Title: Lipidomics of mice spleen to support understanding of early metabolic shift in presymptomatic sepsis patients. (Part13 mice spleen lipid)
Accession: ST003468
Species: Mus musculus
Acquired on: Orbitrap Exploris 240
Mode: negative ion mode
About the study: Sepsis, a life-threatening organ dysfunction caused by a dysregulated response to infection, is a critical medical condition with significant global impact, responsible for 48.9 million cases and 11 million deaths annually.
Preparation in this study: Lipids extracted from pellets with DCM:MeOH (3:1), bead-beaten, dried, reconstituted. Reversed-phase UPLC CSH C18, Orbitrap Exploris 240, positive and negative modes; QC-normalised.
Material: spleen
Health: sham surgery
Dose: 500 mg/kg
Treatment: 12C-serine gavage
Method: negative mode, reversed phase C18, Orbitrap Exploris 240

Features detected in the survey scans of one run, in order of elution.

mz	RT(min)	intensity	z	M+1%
864.162	7.23	1.4e5	-	-
1151.479	7.23	1.2e5	1	65
985.471	7.23	1.2e5	-	-
1005.494	7.23	1.1e5	1	62
585.329	7.24	3.7e5	1	51
895.154	7.24	3.4e5	1	55
727.108	7.24	2.1e5	1	66
1001.519	7.24	2.1e5	1	50
803.105	7.24	1.9e5	1	63
983.518	7.24	1.7e5	-	-
970.522	7.24	1.4e5	1	49
861.551	7.24	1.3e5	1	49
820.154	7.24	1.3e5	1	46
1052.452	7.24	1.1e5	1	95
1021.523	7.25	3.2e5	1	48
984.466	7.25	1.1e5	-	-
1015.507	7.26	6.7e5	1	53
894.156	7.26	3.6e5	-	-
877.215	7.26	1.5e5	-	-
1030.465	7.26	1.4e5	1	56
801.127	7.26	1.1e5	1	75
231.932	7.27	2.1e5	-	-
1099.460	7.27	1.0e5	-	-
984.521	7.27	9.9e4	-	-
491.359	7.30	3.0e5	1	34
1086.475	7.30	2.2e5	-	-
898.482	7.30	1.5e5	1	41
1029.231	7.30	1.1e5	1	51
1147.446	7.30	9.9e4	1	49
816.531	7.31	6.2e5	-	-
843.549	7.31	2.9e5	-	-
892.464	7.31	2.8e5	1	52
878.216	7.31	1.8e5	1	77
819.532	7.31	1.6e5	-	-
1085.476	7.31	1.4e5	-	-
830.494	7.32	4.1e5	1	51
760.513	7.32	2.4e5	1	45
1017.484	7.32	1.8e5	1	61
978.507	7.32	1.4e5	1	53
1154.465	7.32	1.4e5	1	71
